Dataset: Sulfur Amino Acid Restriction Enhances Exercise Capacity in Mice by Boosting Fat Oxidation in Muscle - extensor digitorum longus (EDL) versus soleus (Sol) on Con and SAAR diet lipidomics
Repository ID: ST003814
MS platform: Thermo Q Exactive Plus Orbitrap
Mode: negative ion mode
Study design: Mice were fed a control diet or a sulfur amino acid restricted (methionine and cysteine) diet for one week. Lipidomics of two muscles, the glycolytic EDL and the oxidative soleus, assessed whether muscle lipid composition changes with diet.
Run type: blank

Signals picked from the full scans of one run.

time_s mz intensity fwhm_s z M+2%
575 349.275 1.8e4 12 - -
575 497.422 1.4e4 21 - -
575 315.254 1.2e4 30 - -
575 285.171 1.1e4 80 - -
575 230.986 1.0e4 16 - -
575 342.921 9.6e3 46 - -
575 514.325 9.1e3 7 - -
575 478.217 9.0e3 22 - -
575 454.173 8.9e3 13 - -
576 381.205 4.2e4 10 - -
576 433.333 3.0e4 10 - -
576 571.350 1.2e4 13 - -
576 399.275 1.1e4 16 - -
576 343.213 1.1e4 80 - -
576 380.906 1.0e4 57 - -
576 369.128 9.7e3 25 - -
578 443.302 2.0e4 16 - -
578 585.365 1.7e4 33 - -
578 293.140 1.1e4 51 - -
579 731.596 2.2e4 7 - -
579 768.941 9.0e3 9 - -
581 425.364 4.8e4 13 1 -
581 430.354 3.8e4 10 - -
581 571.386 3.2e4 22 - -
581 539.432 2.8e4 21 - -
581 587.290 1.3e4 9 - -
581 423.222 1.2e4 18 - -
581 525.416 1.1e4 10 - -
582 321.204 4.1e4 13 - -
582 473.312 2.6e4 21 - -
582 723.663 1.1e4 27 - -
584 509.421 4.9e4 21 1 -
584 572.417 1.2e4 13 - -
584 433.260 9.9e3 12 - -
584 495.216 9.4e3 13 - -
584 410.163 9.4e3 15 - -
585 457.318 4.5e4 12 1 -
585 749.589 2.2e4 12 - -
585 455.166 1.4e4 124 - -
585 427.343 1.2e4 7 - -
587 325.239 3.2e4 13 - -
587 531.430 2.8e4 9 - -
587 721.563 2.5e4 12 1 -
587 339.928 2.0e4 86 - -
587 325.166 1.8e4 27 - -
587 242.873 1.6e4 126 - -
587 566.895 1.4e4 87 - -
587 705.962 1.4e4 99 - -
587 655.438 1.2e4 9 - -
587 362.982 1.1e4 21 - -
587 418.914 1.1e4 12 - -
587 336.965 1.0e4 58 - -
587 279.857 1.0e4 10 - -
588 558.449 4.1e4 13 1 -
588 212.911 2.0e4 186 - -
588 204.904 1.9e4 123 - -
588 236.871 1.7e4 129 - -
588 202.903 1.4e4 67 - -
588 634.481 1.3e4 7 - -
588 387.203 1.2e4 114 - -
588 318.830 1.1e4 18 - -
590 737.640 4.8e4 13 1 -
590 748.585 3.6e4 12 - -
590 239.060 3.5e4 12 - -
590 713.598 2.0e4 13 - -
590 711.009 1.8e4 94 - -
590 315.076 1.7e4 7 - -
590 927.814 1.7e4 6 - -
590 631.506 1.6e4 10 - -
590 681.980 1.5e4 90 - -
590 692.961 1.4e4 94 - -
590 469.354 1.4e4 29 - -
590 225.025 1.4e4 6 - -
590 298.047 1.3e4 6 - -
590 208.921 1.3e4 7 - -
590 267.144 1.2e4 15 - -
590 271.941 1.2e4 24 - -
590 237.113 1.1e4 38 - -
590 385.188 1.0e4 14 - -
590 212.006 1.0e4 18 - -
590 401.218 9.4e3 18 - -
591 391.208 3.2e4 9 - -
591 234.872 2.8e4 129 - -
591 314.078 2.7e4 7 - -
591 285.161 2.5e4 10 - -
591 327.127 2.2e4 7 - -
591 473.211 2.0e4 7 - -
591 260.917 1.3e4 85 - -
591 384.932 1.3e4 31 - -
591 741.619 1.2e4 7 - -
591 537.453 9.5e3 10 - -
593 351.291 3.6e4 16 - -
593 333.229 3.5e4 10 - -
593 412.162 2.6e4 177 - -
593 483.134 2.3e4 203 - -
593 323.005 1.5e4 105 - -
593 287.223 1.4e4 34 - -
593 357.156 1.2e4 93 - -
593 285.098 1.2e4 9 - -
593 396.931 9.7e3 6 - -
594 857.569 4.5e4 12 1 -
594 486.453 4.4e4 12 1 -
594 237.871 2.8e4 130 - -
594 437.209 2.2e4 154 - -
594 333.156 1.6e4 143 - -
594 365.268 1.1e4 16 - -
594 382.972 1.1e4 28 - -
594 353.270 1.0e4 12 - -
595 597.401 5.7e4 19 - -
595 240.871 3.8e4 148 - -
595 660.396 1.2e4 9 - -
595 503.205 1.2e4 10 - -
595 338.862 1.1e4 19 - -
595 237.150 1.1e4 29 - -
595 498.171 1.0e4 13 - -
597 581.104 2.3e4 7 - -
597 613.397 1.9e4 17 - -
597 209.118 1.2e4 12 - -
597 257.239 1.1e4 7 - -
597 554.284 1.0e4 9 - -
598 239.872 1.9e4 108 - -
598 263.940 1.5e4 121 - -
598 302.928 1.5e4 88 - -
598 223.098 1.4e4 13 - -
598 347.171 9.7e3 12 - -
598 209.082 9.6e3 7 - -
600 383.317 4.5e4 10 - -
600 439.379 2.0e4 10 - -
600 311.151 1.9e4 114 - -
600 316.880 1.8e4 145 - -
600 241.002 1.8e4 105 - -
600 241.072 1.3e4 120 - -
600 239.165 1.2e4 7 - -
601 409.369 3.2e4 21 - -
601 471.333 1.6e4 29 - -
601 313.130 1.6e4 149 - -
601 343.140 1.3e4 103 - -
601 704.964 1.3e4 10 - -
603 499.364 4.1e4 7 - -
603 479.411 3.2e4 11 - -
603 317.124 2.1e4 25 - -
603 297.171 2.1e4 35 - -
603 444.910 2.1e4 142 - -
603 423.222 2.0e4 14 - -
604 945.790 4.0e4 11 - -
604 485.348 3.8e4 17 - -
604 598.404 3.7e4 14 - -
604 265.947 3.5e4 4 - -
605 415.306 5.0e4 8 - -
605 497.421 4.6e4 14 - -
605 769.666 4.5e4 8 - -
605 719.587 3.2e4 56 - -
607 703.021 5.4e4 7 - -
607 374.855 3.1e4 21 - -
608 341.966 3.6e4 24 - -
608 425.399 3.3e4 11 - -
608 827.548 3.0e4 10 - -
608 845.661 2.5e4 8 - -
608 257.984 2.1e4 10 - -
610 822.603 3.8e4 17 - -
611 823.623 5.8e4 17 1 -
611 311.223 3.1e4 44 - -
611 999.767 3.1e4 14 - -
611 802.635 2.9e4 13 - -
612 858.775 5.5e4 15 - -
612 819.583 5.0e4 11 - -
612 736.933 4.6e4 10 - -
612 794.588 3.3e4 7 - -
612 816.611 2.8e4 13 - -
614 933.859 5.0e4 14 - -
614 799.528 4.5e4 15 1 -
614 856.614 3.1e4 14 - -
614 367.285 1.9e4 39 - -
615 525.452 5.7e4 21 - -
615 641.427 4.2e4 11 - -
615 519.297 2.0e4 112 - -
617 836.510 5.5e4 14 - -
617 477.213 5.4e4 41 - -
617 358.946 5.0e4 76 - -
617 264.160 2.1e4 11 - -
617 421.368 1.9e4 8 - -
618 474.285 2.8e4 16 - -
618 401.302 2.6e4 8 - -
618 283.155 2.6e4 23 - -
618 345.155 2.3e4 11 - -
619 244.976 2.9e4 16 - -
619 351.290 2.7e4 43 - -
621 255.124 3.8e4 18 - -
621 201.802 2.1e4 17 - -
621 333.155 2.0e4 17 - -
622 491.318 3.8e4 20 - -
622 300.262 2.7e4 31 - -
622 218.006 2.7e4 46 - -
622 267.934 2.3e4 27 - -
622 837.602 2.2e4 7 - -
622 387.202 2.0e4 14 - -
622 741.620 1.9e4 13 - -
622 343.213 1.8e4 29 - -
622 396.930 1.7e4 11 - -
622 385.296 1.6e4 11 - -
624 218.876 4.8e4 43 - -
624 776.580 4.2e4 13 1 -
624 405.224 3.7e4 9 - -
624 388.155 2.4e4 13 - -
624 459.361 2.4e4 7 - -
624 339.290 2.2e4 21 - -
624 378.945 2.2e4 53 - -
624 341.160 2.2e4 24 - -
624 325.275 2.1e4 41 - -
624 299.176 2.0e4 9 - -
624 526.456 2.0e4 14 - -
624 235.134 1.9e4 40 - -
624 494.429 1.6e4 9 - -
625 749.561 4.5e4 13 1 -
625 251.129 2.2e4 37 - -
625 236.870 2.1e4 33 - -
625 253.145 2.0e4 36 - -
625 379.156 2.0e4 32 - -
625 239.871 1.9e4 34 - -
625 821.660 1.7e4 7 - -
625 403.196 1.5e4 10 - -
625 764.291 1.4e4 11 - -
627 857.570 5.7e4 9 - -
627 397.332 3.5e4 16 - -
627 220.845 3.3e4 162 - -
627 492.319 3.1e4 17 - -
627 539.468 2.2e4 23 - -
627 297.869 2.0e4 37 - -
627 553.875 1.7e4 20 - -
628 493.426 4.6e4 16 - -
628 655.443 3.6e4 10 - -
628 554.313 2.7e4 10 - -
628 761.391 2.1e4 36 - -
628 374.855 1.8e4 32 - -
628 293.139 1.5e4 7 - -
628 341.233 1.3e4 9 - -
628 735.951 1.3e4 10 - -
629 299.820 3.9e4 33 - -
629 705.961 1.8e4 39 - -
629 439.416 1.8e4 7 - -
629 609.510 1.7e4 14 - -
629 269.176 1.6e4 14 - -
629 753.575 1.1e4 10 - -
631 341.306 2.1e4 16 - -
631 527.255 2.0e4 13 - -
631 382.971 1.6e4 21 - -
631 302.928 1.4e4 32 - -
631 245.067 1.2e4 11 - -
631 425.257 1.2e4 9 - -
632 749.596 4.0e4 11 - -
632 297.823 3.9e4 100 - -
632 777.623 3.6e4 24 - -
632 873.602 2.2e4 9 - -
632 240.969 2.1e4 48 - -
632 269.103 1.8e4 19 - -
632 837.626 1.6e4 9 - -
632 267.124 1.6e4 20 - -
632 615.297 1.4e4 20 - -
634 237.871 3.2e4 34 - -
634 433.332 3.0e4 10 - -
634 314.946 2.3e4 37 - -
634 301.166 2.1e4 60 - -
634 362.982 1.7e4 19 - -
634 200.859 1.7e4 30 - -
634 979.844 1.4e4 6 - -
634 202.903 1.4e4 24 - -
635 339.233 4.5e4 10 - -
635 239.060 3.5e4 13 - -
635 297.047 3.0e4 10 - -
635 371.208 1.4e4 7 - -
637 313.079 5.7e4 9 - -
637 425.364 3.1e4 16 - -
637 567.297 2.1e4 40 - -
637 357.881 1.9e4 32 - -
637 464.286 1.8e4 34 - -
637 514.325 1.6e4 21 - -
637 241.072 1.6e4 14 - -
637 319.827 1.5e4 23 - -
637 295.264 1.5e4 7 - -
637 440.949 1.4e4 19 - -
637 371.171 1.4e4 26 - -
637 299.006 1.3e4 17 - -
638 224.028 1.9e4 10 - -
638 327.218 1.8e4 34 - -
638 260.917 1.6e4 36 - -
638 257.947 1.6e4 22 - -
638 245.139 1.5e4 14 - -
638 312.884 1.4e4 7 - -
639 353.270 3.5e4 13 - -
641 415.322 4.6e4 9 - -
641 551.468 4.4e4 20 1 -
641 604.462 2.7e4 13 - -
641 381.231 2.3e4 22 - -
641 367.322 1.8e4 19 - -
641 220.873 1.7e4 37 - -
641 257.924 1.5e4 46 - -
641 280.903 1.5e4 17 - -
641 507.442 1.4e4 11 - -
641 691.555 1.3e4 17 - -
642 581.479 3.1e4 20 - -
642 403.264 3.0e4 22 - -
642 225.150 2.4e4 41 - -
642 868.653 2.0e4 14 1 -
642 341.206 1.6e4 36 - -
642 290.969 1.5e4 7 - -
642 438.177 1.2e4 9 - -
644 817.668 2.1e4 6 - -
644 727.640 2.0e4 20 - -
644 388.156 1.8e4 14 - -
644 618.449 1.8e4 7 - -
644 484.891 1.7e4 11 - -
644 651.521 1.7e4 9 - -
644 781.587 1.6e4 11 - -
644 418.914 1.4e4 10 - -
645 469.029 2.6e4 46 - -
645 242.873 1.9e4 37 - -
645 343.176 1.4e4 24 - -
645 469.390 1.4e4 13 - -
647 967.845 1.6e4 13 - -
647 764.270 1.6e4 22 - -
647 479.255 1.5e4 13 - -
647 287.150 1.4e4 36 - -
648 213.883 1.9e4 36 - -
648 431.240 1.5e4 9 - -
649 353.306 2.8e4 47 - -
649 244.976 1.9e4 10 - -
649 285.171 1.7e4 24 - -
649 503.229 1.4e4 7 - -
649 762.922 1.4e4 24 - -
649 201.904 1.3e4 19 - -
651 276.932 1.8e4 13 - -
651 383.317 1.7e4 19 - -
651 355.322 1.7e4 10 - -
651 755.652 1.7e4 37 - -
651 299.223 1.5e4 13 - -
651 317.124 1.4e4 21 - -
652 319.827 1.8e4 7 - -
652 342.921 1.7e4 13 - -
652 355.176 1.5e4 20 - -
652 383.168 1.3e4 19 - -
654 359.171 2.2e4 100 - -
654 200.950 2.0e4 34 - -
654 736.212 1.9e4 11 - -
654 465.341 1.9e4 21 - -
655 277.145 3.4e4 169 - -
655 331.140 2.6e4 41 - -
655 389.181 2.5e4 20 - -
655 343.140 2.4e4 92 - -
655 431.228 2.2e4 24 - -
655 263.940 2.2e4 57 - -
657 420.069 5.2e4 11 - -
657 435.314 5.0e4 6 - -
657 613.542 4.5e4 6 - -
657 631.422 3.7e4 9 - -
657 387.203 3.6e4 13 - -
657 295.155 3.5e4 7 - -
657 758.944 3.4e4 21 - -
657 211.098 3.3e4 44 - -
657 432.193 3.2e4 6 - -
657 444.909 3.2e4 57 - -
657 301.145 3.0e4 177 - -
657 478.082 3.0e4 13 - -
657 327.254 3.0e4 27 - -
657 404.105 2.9e4 26 - -
657 761.293 2.8e4 23 - -
657 439.380 2.8e4 8 - -
657 245.984 2.8e4 8 - -
657 597.401 2.8e4 27 - -
657 297.171 2.8e4 32 - -
657 521.457 1.7e4 26 - -
657 983.874 1.6e4 8 - -
657 295.119 1.4e4 9 - -
658 429.197 5.6e4 10 - -
658 697.461 5.1e4 8 1 -
658 323.221 4.9e4 9 - -
658 664.965 4.8e4 11 - -
658 413.221 4.4e4 11 - -
658 325.166 4.3e4 14 - -
658 812.589 4.0e4 7 - -
658 411.348 4.0e4 11 - -
658 217.850 3.7e4 87 - -
658 481.426 3.5e4 11 - -
658 329.161 3.5e4 13 - -
658 837.626 3.1e4 13 - -
658 271.192 3.0e4 16 - -
658 763.265 3.0e4 31 - -
658 267.144 2.7e4 11 - -
658 241.072 2.2e4 20 - -
658 430.113 1.4e4 7 - -
659 583.245 5.1e4 10 - -
659 305.249 4.3e4 26 - -
659 395.194 4.0e4 10 - -
659 221.889 3.2e4 9 - -
659 219.892 3.2e4 6 - -
659 269.103 2.7e4 30 - -
659 255.623 2.5e4 7 - -
659 477.198 2.5e4 11 - -
659 433.113 2.4e4 13 - -
659 271.155 2.4e4 44 - -
659 384.931 2.4e4 39 - -
